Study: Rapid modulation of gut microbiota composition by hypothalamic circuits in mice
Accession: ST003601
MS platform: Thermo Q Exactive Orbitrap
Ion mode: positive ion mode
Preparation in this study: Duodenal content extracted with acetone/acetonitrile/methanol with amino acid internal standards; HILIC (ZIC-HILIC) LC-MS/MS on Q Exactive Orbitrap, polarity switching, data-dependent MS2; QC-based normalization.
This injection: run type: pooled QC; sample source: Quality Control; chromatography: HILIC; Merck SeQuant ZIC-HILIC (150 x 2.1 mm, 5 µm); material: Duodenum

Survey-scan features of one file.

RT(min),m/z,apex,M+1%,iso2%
2.84,228.0865,2.1e5,-,-
2.84,300.1917,1.7e5,-,-
2.84,659.3390,1.6e5,-,-
2.84,189.1234,1.4e5,-,-
2.84,175.1076,1.2e5,-,-
2.84,627.3688,9.9e4,-,-
2.84,199.1077,9.1e4,-,-
2.84,171.0763,7.2e4,-,-
2.84,346.1970,6.9e4,-,-
2.84,212.0916,6.1e4,-,-
2.84,415.2188,6.0e4,-,-
2.84,171.1127,5.6e4,-,-
2.84,462.2331,5.6e4,-,-
2.84,308.2219,5.5e4,-,-
2.84,403.1995,5.3e4,-,-
2.84,181.1336,3.9e4,-,-
2.84,166.0500,3.8e4,-,-
2.84,144.1383,3.4e4,-,-
2.84,148.1120,3.2e4,-,-
2.84,130.1227,2.9e4,-,-
2.89,330.2021,1.2e6,-,-
2.89,482.2936,1.0e6,30,-
2.89,325.2119,7.5e5,17,-
2.89,290.1167,7.4e5,-,-
2.89,83.0577,4.7e5,-,-
2.89,163.0579,3.9e5,-,-
2.89,145.0318,3.7e5,-,-
2.89,327.1006,2.7e5,21,-
2.89,326.1344,2.6e5,-,-
2.89,661.3555,2.6e5,-,-
2.89,675.3343,2.4e5,43,-
2.89,116.0529,1.7e5,-,-
2.89,203.1026,1.7e5,-,-
2.89,165.0621,1.6e5,-,-
2.89,428.2502,1.6e5,-,-
2.89,347.1382,1.3e5,-,-
2.89,114.0373,1.2e5,-,-
2.89,163.0559,1.0e5,-,-
2.89,431.2320,7.9e4,-,-
2.89,122.0271,6.9e4,-,-
